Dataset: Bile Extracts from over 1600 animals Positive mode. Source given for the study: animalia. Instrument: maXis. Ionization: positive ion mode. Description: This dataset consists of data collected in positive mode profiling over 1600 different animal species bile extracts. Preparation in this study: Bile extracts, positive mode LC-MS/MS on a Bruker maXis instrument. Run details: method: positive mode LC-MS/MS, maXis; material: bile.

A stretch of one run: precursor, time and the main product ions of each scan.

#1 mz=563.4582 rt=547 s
131.083 -> 10;
145.029 -> 10;
155.057 -> 19;
158.957 -> 69;
177.055 -> 11;
226.950 -> 71;
283.176 -> 11;
293.205 -> 194;
294.152 -> 11;
294.205 -> 35;
294.927 -> 17;
295.131 -> 23;
295.222 -> 329;
296.145 -> 11;
296.190 -> 38;
296.231 -> 61;
305.200 -> 16;
335.221 -> 12;
495.368 -> 11;
560.407 -> 13;
561.280 -> 26;
561.448 -> 293;
563.455 -> 999

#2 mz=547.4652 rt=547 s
124.087 -> 44;
158.979 -> 53;
184.878 -> 54;
197.078 -> 52;
216.923 -> 45;
226.959 -> 41;
244.954 -> 43;
272.041 -> 49;
277.091 -> 49;
289.210 -> 968;
290.209 -> 233;
291.181 -> 157;
291.229 -> 529;
292.236 -> 125;
293.195 -> 78;
295.222 -> 46;
338.218 -> 47;
483.371 -> 56;
505.307 -> 47;
509.398 -> 69;
544.486 -> 44;
545.450 -> 999

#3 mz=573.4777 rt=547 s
142.935 -> 214;
185.885 -> 88;
200.953 -> 193;
232.924 -> 59;
233.017 -> 62;
289.212 -> 753;
290.211 -> 142;
291.226 -> 568;
292.229 -> 132;
293.247 -> 103;
303.185 -> 68;
307.176 -> 63;
317.207 -> 115;
509.394 -> 75;
559.386 -> 54;
570.312 -> 55;
570.512 -> 76;
571.347 -> 61;
571.433 -> 536;
571.465 -> 837;
573.482 -> 999

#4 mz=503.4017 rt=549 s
109.108 -> 47;
158.972 -> 39;
162.045 -> 36;
177.050 -> 35;
184.883 -> 67;
247.155 -> 154;
249.142 -> 53;
275.198 -> 54;
289.194 -> 36;
437.181 -> 36;
463.343 -> 90;
464.353 -> 40;
485.333 -> 36;
500.392 -> 41;
500.498 -> 37;
501.228 -> 36;
501.373 -> 94;
501.442 -> 94;
501.511 -> 62;
503.397 -> 999

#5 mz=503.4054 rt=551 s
95.086 -> 46;
184.869 -> 50;
247.167 -> 80;
249.139 -> 67;
433.236 -> 43;
463.353 -> 101;
464.287 -> 43;
501.382 -> 74;
501.409 -> 109;
503.408 -> 999

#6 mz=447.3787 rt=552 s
163.100 -> 45;
166.087 -> 47;
423.327 -> 47;
444.443 -> 55;
445.325 -> 47;
445.393 -> 45;
445.455 -> 77;
447.376 -> 999

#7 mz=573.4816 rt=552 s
164.917 -> 47;
197.071 -> 41;
235.104 -> 40;
237.185 -> 40;
247.121 -> 43;
289.208 -> 354;
290.216 -> 46;
291.223 -> 782;
292.189 -> 42;
292.228 -> 103;
293.244 -> 69;
305.178 -> 45;
306.209 -> 44;
317.205 -> 60;
319.188 -> 59;
505.424 -> 40;
570.373 -> 48;
571.317 -> 61;
571.430 -> 310;
571.467 -> 700;
573.481 -> 999

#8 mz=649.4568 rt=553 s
164.920 -> 109;
200.946 -> 57;
225.103 -> 65;
226.944 -> 65;
232.907 -> 55;
234.150 -> 49;
257.050 -> 48;
283.274 -> 50;
311.224 -> 79;
391.226 -> 48;
395.277 -> 53;
513.417 -> 107;
514.435 -> 51;
613.341 -> 84;
613.389 -> 76;
613.480 -> 999;
614.381 -> 48;
614.481 -> 471;
615.471 -> 95;
645.484 -> 53;
645.532 -> 60;
646.404 -> 60;
646.520 -> 136;
646.621 -> 48;
647.416 -> 93;
647.491 -> 579;
647.531 -> 449;
647.591 -> 72

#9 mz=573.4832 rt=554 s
135.005 -> 47;
145.018 -> 46;
177.057 -> 354;
200.921 -> 60;
200.951 -> 122;
235.133 -> 54;
289.173 -> 163;
289.213 -> 437;
290.161 -> 54;
290.215 -> 100;
291.165 -> 49;
291.225 -> 358;
293.218 -> 56;
317.202 -> 102;
319.162 -> 72;
319.190 -> 68;
319.217 -> 80;
362.197 -> 48;
505.426 -> 60;
570.421 -> 56;
570.546 -> 50;
571.266 -> 58;
571.458 -> 590;
573.479 -> 999

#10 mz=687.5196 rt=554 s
118.088 -> 27;
142.931 -> 41;
184.074 -> 36;
218.922 -> 45;
242.852 -> 29;
277.116 -> 29;
280.987 -> 31;
291.210 -> 29;
299.058 -> 28;
351.259 -> 28;
352.257 -> 37;
389.313 -> 34;
393.212 -> 29;
395.321 -> 30;
402.252 -> 27;
488.387 -> 36;
563.444 -> 34;
613.477 -> 41;
616.436 -> 29;
619.486 -> 120;
620.504 -> 34;
621.508 -> 39;
651.405 -> 29;
684.506 -> 29;
685.319 -> 29;
685.413 -> 86;
685.523 -> 233;
687.517 -> 999

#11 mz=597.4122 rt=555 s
135.001 -> 43;
150.091 -> 35;
158.967 -> 57;
164.917 -> 42;
200.950 -> 98;
209.155 -> 27;
226.955 -> 125;
281.251 -> 28;
296.857 -> 27;
311.300 -> 34;
319.220 -> 33;
327.219 -> 38;
336.938 -> 29;
343.163 -> 39;
362.923 -> 28;
523.358 -> 42;
595.411 -> 105;
595.457 -> 71;
597.410 -> 999

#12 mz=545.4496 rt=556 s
135.002 -> 99;
136.071 -> 56;
216.924 -> 80;
219.188 -> 56;
257.212 -> 52;
289.131 -> 87;
289.208 -> 674;
290.212 -> 218;
291.202 -> 145;
291.229 -> 146;
542.567 -> 70;
543.381 -> 85;
543.446 -> 203;
545.450 -> 999

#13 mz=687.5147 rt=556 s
158.964 -> 48;
216.921 -> 76;
218.918 -> 47;
292.239 -> 46;
295.212 -> 48;
307.135 -> 46;
336.243 -> 46;
376.266 -> 58;
393.276 -> 54;
617.485 -> 50;
619.461 -> 48;
620.431 -> 52;
684.510 -> 73;
685.426 -> 180;
685.491 -> 200;
685.640 -> 94;
687.515 -> 999

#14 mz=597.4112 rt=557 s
102.086 -> 55;
158.963 -> 168;
165.093 -> 49;
200.951 -> 294;
211.099 -> 58;
226.945 -> 150;
301.197 -> 52;
312.328 -> 51;
317.198 -> 102;
320.181 -> 52;
338.341 -> 54;
342.909 -> 47;
423.245 -> 46;
473.391 -> 76;
475.421 -> 56;
492.438 -> 46;
527.417 -> 49;
528.413 -> 59;
551.405 -> 50;
559.503 -> 59;
595.438 -> 92;
597.409 -> 999

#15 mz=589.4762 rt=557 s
142.941 -> 18;
211.089 -> 16;
216.924 -> 22;
226.950 -> 35;
293.201 -> 120;
294.209 -> 19;
295.166 -> 17;
295.220 -> 103;
296.221 -> 20;
305.204 -> 94;
306.214 -> 21;
307.220 -> 28;
308.227 -> 20;
317.235 -> 15;
319.098 -> 18;
319.157 -> 33;
319.219 -> 222;
320.224 -> 48;
321.171 -> 17;
321.222 -> 44;
321.239 -> 47;
322.236 -> 17;
331.213 -> 29;
457.360 -> 43;
586.458 -> 39;
587.183 -> 16;
587.459 -> 999;
589.477 -> 688

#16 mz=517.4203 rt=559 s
142.936 -> 14;
261.179 -> 298;
262.184 -> 66;
263.198 -> 22;
441.336 -> 15;
451.341 -> 15;
477.403 -> 16;
498.513 -> 15;
514.422 -> 20;
515.333 -> 20;
515.396 -> 44;
517.418 -> 999

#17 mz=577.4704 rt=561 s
142.940 -> 62;
177.048 -> 65;
220.216 -> 69;
225.079 -> 50;
225.106 -> 129;
245.127 -> 52;
293.203 -> 249;
295.185 -> 66;
295.223 -> 100;
309.190 -> 50;
319.169 -> 86;
319.227 -> 154;
321.200 -> 161;
321.237 -> 191;
322.218 -> 81;
559.100 -> 43;
574.432 -> 71;
575.320 -> 75;
575.397 -> 219;
575.459 -> 999

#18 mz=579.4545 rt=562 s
164.918 -> 56;
183.065 -> 36;
186.050 -> 25;
211.089 -> 20;
225.105 -> 104;
226.113 -> 21;
295.203 -> 22;
295.227 -> 49;
321.195 -> 22;
321.242 -> 77;
325.209 -> 24;
410.230 -> 21;
512.417 -> 31;
513.389 -> 27;
576.255 -> 19;
576.462 -> 80;
577.454 -> 539;
579.457 -> 999

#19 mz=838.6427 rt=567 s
133.066 -> 30;
158.962 -> 33;
162.052 -> 34;
226.948 -> 245;
253.872 -> 39;
281.236 -> 31;
294.940 -> 34;
362.912 -> 32;
422.876 -> 31;
430.263 -> 30;
430.908 -> 59;
433.336 -> 49;
500.310 -> 43;
645.449 -> 36;
755.551 -> 54;
772.429 -> 31;
835.483 -> 35;
835.590 -> 30;
838.640 -> 999

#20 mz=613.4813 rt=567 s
175.021 -> 53;
263.085 -> 45;
270.970 -> 57;
317.203 -> 46;
319.223 -> 122;
320.231 -> 41;
321.223 -> 44;
321.255 -> 38;
329.210 -> 56;
331.198 -> 62;
333.189 -> 41;
333.237 -> 231;
334.233 -> 47;
335.244 -> 42;
347.208 -> 54;
361.230 -> 41;
383.219 -> 38;
402.396 -> 38;
569.374 -> 41;
610.479 -> 50;
611.337 -> 44;
611.448 -> 146;
611.526 -> 61;
613.473 -> 999

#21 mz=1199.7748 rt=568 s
218.915 -> 19;
226.944 -> 46;
270.970 -> 23;
362.931 -> 22;
364.973 -> 17;
420.881 -> 16;
1197.658 -> 32;
1197.745 -> 45;
1199.779 -> 999

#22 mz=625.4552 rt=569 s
158.969 -> 99;
200.955 -> 89;
226.951 -> 134;
289.830 -> 38;
311.294 -> 135;
340.355 -> 76;
391.944 -> 37;
393.979 -> 39;
413.987 -> 44;
415.959 -> 51;
455.985 -> 53;
475.996 -> 55;
478.951 -> 38;
539.928 -> 50;
540.003 -> 115;
541.005 -> 104;
558.010 -> 59;
560.459 -> 37;
561.451 -> 70;
589.478 -> 999;
590.486 -> 371;
591.478 -> 105;
621.504 -> 38;
622.024 -> 579;
622.479 -> 54;
623.029 -> 151;
623.429 -> 45;
623.471 -> 65

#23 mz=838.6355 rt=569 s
158.967 -> 84;
200.917 -> 34;
200.953 -> 47;
226.911 -> 39;
226.943 -> 345;
227.951 -> 46;
294.933 -> 79;
362.869 -> 48;
362.920 -> 113;
430.912 -> 153;
619.256 -> 37;
633.519 -> 36;
673.570 -> 34;
805.586 -> 35;
820.614 -> 33;
835.593 -> 37;
836.495 -> 32;
836.637 -> 59;
838.644 -> 999

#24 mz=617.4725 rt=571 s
158.957 -> 42;
164.921 -> 32;
203.159 -> 21;
216.917 -> 37;
323.230 -> 21;
333.209 -> 24;
333.242 -> 68;
335.161 -> 28;
335.216 -> 49;
336.192 -> 29;
345.195 -> 20;
349.233 -> 100;
350.237 -> 28;
413.337 -> 34;
450.254 -> 21;
481.015 -> 25;
539.981 -> 26;
547.474 -> 19;
549.456 -> 25;
551.417 -> 19;
614.409 -> 24;
614.487 -> 56;
614.574 -> 28;
615.474 -> 191;
617.474 -> 999

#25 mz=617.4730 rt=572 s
131.081 -> 10;
142.930 -> 9;
158.962 -> 10;
164.917 -> 9;
176.994 -> 9;
200.952 -> 9;
216.924 -> 24;
257.966 -> 9;
258.986 -> 10;
321.232 -> 21;
323.220 -> 10;
332.230 -> 10;
333.191 -> 23;
333.233 -> 19;
335.218 -> 18;
336.225 -> 9;
349.234 -> 19;
350.242 -> 13;
363.259 -> 10;
415.972 -> 9;
540.002 -> 18;
558.010 -> 9;
584.420 -> 8;
614.458 -> 17;
614.487 -> 21;
614.565 -> 11;
615.482 -> 78;
617.473 -> 999

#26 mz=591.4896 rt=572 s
158.957 -> 44;
200.949 -> 21;
218.918 -> 25;
225.104 -> 15;
226.953 -> 38;
293.209 -> 165;
294.211 -> 43;
295.212 -> 73;
296.230 -> 25;
321.234 -> 212;
322.209 -> 23;
322.245 -> 63;
323.253 -> 97;
324.220 -> 21;
324.252 -> 22;
326.895 -> 17;
331.190 -> 16;
333.182 -> 20;
333.237 -> 96;
334.245 -> 29;
335.202 -> 25;
335.257 -> 51;
588.473 -> 55;
589.281 -> 16;
589.314 -> 27;
589.357 -> 53;
589.473 -> 801;
591.489 -> 999

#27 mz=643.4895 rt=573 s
158.965 -> 27;
200.952 -> 29;
226.951 -> 20;
301.213 -> 11;
313.218 -> 12;
335.161 -> 14;
349.236 -> 27;
358.193 -> 11;
575.426 -> 18;
576.452 -> 23;
577.486 -> 17;
605.458 -> 12;
640.451 -> 17;
640.532 -> 18;
641.412 -> 24;
641.476 -> 35;
641.513 -> 25;
643.491 -> 999

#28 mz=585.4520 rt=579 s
158.963 -> 81;
225.121 -> 56;
226.949 -> 55;
244.957 -> 49;
249.154 -> 53;
279.157 -> 50;
303.203 -> 46;
305.202 -> 52;
317.206 -> 50;
319.231 -> 54;
327.224 -> 79;
329.193 -> 46;
331.215 -> 141;
333.147 -> 58;
333.245 -> 76;
583.424 -> 81;
583.479 -> 118;
585.453 -> 999

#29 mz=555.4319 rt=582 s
158.961 -> 83;
173.099 -> 27;
216.887 -> 27;
216.923 -> 135;
226.947 -> 91;
250.974 -> 29;
299.191 -> 999;
300.197 -> 204;
301.123 -> 31;
301.208 -> 818;
302.212 -> 49;
342.204 -> 35;
553.394 -> 53;
553.424 -> 94;
555.431 -> 501

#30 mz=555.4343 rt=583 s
158.960 -> 91;
200.944 -> 35;
216.915 -> 128;
218.912 -> 18;
221.917 -> 18;
226.948 -> 57;
234.941 -> 16;
299.192 -> 999;
300.120 -> 17;
300.197 -> 147;
301.209 -> 635;
302.215 -> 117;
309.222 -> 18;
313.178 -> 27;
317.202 -> 18;
320.049 -> 16;
553.420 -> 58;
555.436 -> 535

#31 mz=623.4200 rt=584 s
158.963 -> 80;
200.957 -> 36;
216.920 -> 86;
226.945 -> 125;
299.192 -> 477;
300.170 -> 33;
300.196 -> 106;
301.127 -> 52;
301.211 -> 303;
302.215 -> 58;
340.357 -> 41;
391.970 -> 54;
393.954 -> 45;
413.915 -> 35;
413.986 -> 73;
456.003 -> 44;
475.980 -> 36;
477.983 -> 67;
503.424 -> 42;
539.902 -> 44;
539.999 -> 197;
555.345 -> 64;
555.436 -> 999;
556.441 -> 244;
557.443 -> 67;
558.017 -> 73;
620.511 -> 51;
621.840 -> 33

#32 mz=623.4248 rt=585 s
158.961 -> 132;
200.953 -> 88;
216.925 -> 175;
226.947 -> 323;
264.271 -> 88;
294.939 -> 76;
299.194 -> 656;
300.204 -> 221;
301.212 -> 637;
302.206 -> 76;
309.957 -> 76;
331.946 -> 90;
393.970 -> 159;
395.963 -> 101;
413.982 -> 131;
415.968 -> 103;
455.993 -> 101;
475.993 -> 120;
477.916 -> 88;
477.989 -> 232;
540.010 -> 513;
555.434 -> 999;
556.444 -> 297;
557.435 -> 90;
557.997 -> 108;
558.023 -> 146;
621.494 -> 126;
621.871 -> 75

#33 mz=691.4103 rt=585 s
145.052 -> 46;
158.964 -> 77;
191.059 -> 37;
200.952 -> 94;
211.094 -> 44;
216.922 -> 137;
226.950 -> 554;
265.236 -> 37;
299.198 -> 545;
300.200 -> 214;
301.178 -> 109;
301.209 -> 416;
302.215 -> 92;
362.917 -> 52;
419.355 -> 48;
420.870 -> 37;
433.229 -> 48;
433.260 -> 43;
555.440 -> 999;
556.426 -> 220;
557.387 -> 61;
557.438 -> 107;
625.483 -> 40;
687.560 -> 40;
688.514 -> 73;
688.571 -> 93;
689.419 -> 38;
689.558 -> 373

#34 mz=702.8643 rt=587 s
158.962 -> 362;
162.044 -> 33;
184.073 -> 30;
216.922 -> 36;
225.118 -> 34;
226.950 -> 999;
227.950 -> 79;
294.941 -> 82;
323.915 -> 32;
337.919 -> 33;
362.925 -> 71;
363.859 -> 39;
430.881 -> 31;
435.306 -> 44;
533.461 -> 35;
549.438 -> 37;
564.468 -> 31;
685.466 -> 35;
699.529 -> 40;
700.547 -> 53

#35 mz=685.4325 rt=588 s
685.432 -> 999

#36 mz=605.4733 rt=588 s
134.019 -> 51;
200.947 -> 368;
225.105 -> 285;
226.112 -> 54;
226.957 -> 56;
336.923 -> 51;
347.037 -> 52;
541.474 -> 58;
587.511 -> 72;
602.496 -> 75;
603.379 -> 64;
603.433 -> 299;
603.497 -> 432;
605.477 -> 999

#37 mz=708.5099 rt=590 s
200.947 -> 211;
216.887 -> 59;
226.940 -> 61;
228.958 -> 60;
298.015 -> 74;
439.197 -> 336;
440.213 -> 69;
495.080 -> 57;
495.182 -> 68;
495.267 -> 999;
496.262 -> 267;
497.270 -> 81;
551.204 -> 95;
551.326 -> 933;
552.274 -> 102;
552.335 -> 411;
553.347 -> 149;
607.263 -> 88;
607.323 -> 181;
607.389 -> 772;
608.375 -> 132;
609.396 -> 89;
663.450 -> 380;
664.445 -> 242;
665.494 -> 64;
705.579 -> 160;
706.503 -> 71;
708.516 -> 74

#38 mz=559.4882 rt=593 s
134.992 -> 205;
158.961 -> 999;
164.935 -> 202;
200.948 -> 202;
216.921 -> 621;
218.889 -> 205;
218.922 -> 376;
226.939 -> 452;
275.197 -> 418;
276.190 -> 323;
299.194 -> 192;
303.223 -> 557;
304.993 -> 231;
379.163 -> 213;
557.439 -> 371;
557.475 -> 407

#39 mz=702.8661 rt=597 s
158.963 -> 100;
184.073 -> 27;
216.925 -> 29;
226.875 -> 28;
226.951 -> 999;
227.967 -> 24;
294.940 -> 131;
338.247 -> 23;
362.928 -> 185;
373.213 -> 21;
430.853 -> 21;
430.902 -> 103;
496.796 -> 21;
567.406 -> 20;
567.484 -> 24;
569.469 -> 21;
631.519 -> 22;
635.513 -> 37;
699.550 -> 29

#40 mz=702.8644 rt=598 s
158.962 -> 346;
226.951 -> 999;
228.952 -> 61;
253.147 -> 26;
294.942 -> 73;
301.222 -> 32;
353.233 -> 29;
362.931 -> 103;
430.912 -> 36;
437.218 -> 29;
545.438 -> 41;
569.457 -> 26;
630.522 -> 26;
671.528 -> 27;
700.541 -> 56

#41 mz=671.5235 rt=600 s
134.824 -> 45;
135.000 -> 51;
158.967 -> 66;
187.000 -> 44;
216.917 -> 91;
226.953 -> 108;
239.099 -> 40;
267.119 -> 51;
270.963 -> 47;
272.043 -> 62;
336.924 -> 44;
349.245 -> 51;
361.222 -> 56;
386.372 -> 43;
387.277 -> 46;
419.316 -> 60;
438.126 -> 40;
601.432 -> 51;
603.502 -> 56;
668.505 -> 44;
668.570 -> 54;
668.633 -> 40;
669.512 -> 115;
671.520 -> 999

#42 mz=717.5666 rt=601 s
135.012 -> 39;
158.963 -> 77;
200.949 -> 100;
217.207 -> 37;
226.950 -> 274;
227.947 -> 37;
243.949 -> 36;
244.978 -> 46;
250.171 -> 35;
266.250 -> 36;
312.029 -> 39;
312.948 -> 37;
333.240 -> 35;
347.165 -> 39;
362.872 -> 38;
369.188 -> 34;
408.211 -> 36;
427.176 -> 35;
714.553 -> 43;
715.458 -> 79;
715.564 -> 205;
715.987 -> 37;
717.567 -> 999

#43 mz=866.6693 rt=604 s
135.008 -> 49;
158.967 -> 178;
174.940 -> 46;
200.953 -> 63;
226.950 -> 498;
255.967 -> 46;
298.948 -> 59;
320.876 -> 86;
326.900 -> 56;
372.192 -> 46;
430.919 -> 68;
456.849 -> 49;
542.250 -> 86;
727.624 -> 47;
731.545 -> 54;
798.431 -> 55;
798.483 -> 99;
799.476 -> 79;
831.148 -> 49;
831.618 -> 52;
866.668 -> 999

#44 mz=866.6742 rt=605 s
158.941 -> 57;
158.969 -> 72;
199.064 -> 50;
200.955 -> 145;
202.178 -> 50;
226.950 -> 385;
328.874 -> 64;
362.905 -> 80;
430.902 -> 67;
455.284 -> 56;
542.241 -> 92;
727.539 -> 64;
732.568 -> 57;
798.507 -> 123;
799.410 -> 75;
799.505 -> 50;
800.517 -> 58;
864.488 -> 50;
864.764 -> 57;
866.668 -> 999

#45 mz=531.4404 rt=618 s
158.962 -> 149;
192.054 -> 50;
200.949 -> 61;
226.908 -> 55;
226.950 -> 164;
275.206 -> 59;
529.449 -> 53;
531.439 -> 999

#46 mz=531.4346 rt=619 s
134.999 -> 114;
158.940 -> 112;
158.964 -> 190;
200.955 -> 193;
216.925 -> 57;
226.953 -> 200;
277.204 -> 54;
528.537 -> 59;
531.437 -> 999

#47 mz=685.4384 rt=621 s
135.002 -> 36;
158.962 -> 70;
167.045 -> 35;
216.917 -> 60;
218.919 -> 75;
226.916 -> 34;
226.954 -> 194;
281.083 -> 34;
307.154 -> 36;
317.188 -> 56;
318.214 -> 46;
319.182 -> 36;
351.251 -> 42;
403.319 -> 47;
420.995 -> 42;
429.081 -> 90;
431.315 -> 44;
557.491 -> 36;
617.505 -> 181;
618.500 -> 41;
619.446 -> 36;
619.499 -> 49;
682.568 -> 84;
683.441 -> 43;
683.571 -> 225;
685.432 -> 999

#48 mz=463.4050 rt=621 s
135.001 -> 43;
158.949 -> 37;
158.966 -> 46;
161.168 -> 36;
179.048 -> 30;
226.954 -> 105;
463.401 -> 999

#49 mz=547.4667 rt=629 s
107.968 -> 21;
158.966 -> 29;
204.037 -> 18;
204.991 -> 14;
206.091 -> 17;
216.871 -> 14;
265.066 -> 16;
274.922 -> 16;
279.231 -> 29;
281.161 -> 15;
291.231 -> 95;
292.228 -> 35;
544.459 -> 20;
545.290 -> 27;
545.406 -> 17;
545.471 -> 18;
547.464 -> 999

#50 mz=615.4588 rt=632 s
109.100 -> 39;
158.961 -> 73;
189.014 -> 38;
231.102 -> 39;
249.147 -> 46;
291.224 -> 76;
292.231 -> 64;
547.337 -> 42;
547.466 -> 999;
548.330 -> 38;
548.429 -> 169;
548.471 -> 404;
549.454 -> 69;
549.485 -> 115;
613.523 -> 51

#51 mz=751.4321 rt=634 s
158.962 -> 999;
183.134 -> 59;
207.058 -> 55;
218.922 -> 86;
222.147 -> 63;
226.948 -> 491;
243.948 -> 65;
336.925 -> 67;
339.034 -> 64;
368.202 -> 55;
381.222 -> 60;
547.471 -> 204;
548.465 -> 106;
679.575 -> 61;
683.583 -> 93;
685.391 -> 56;
685.440 -> 65;
709.229 -> 60;
709.377 -> 382;
710.351 -> 198;
710.405 -> 344;
711.371 -> 249;
712.398 -> 129;
747.606 -> 73
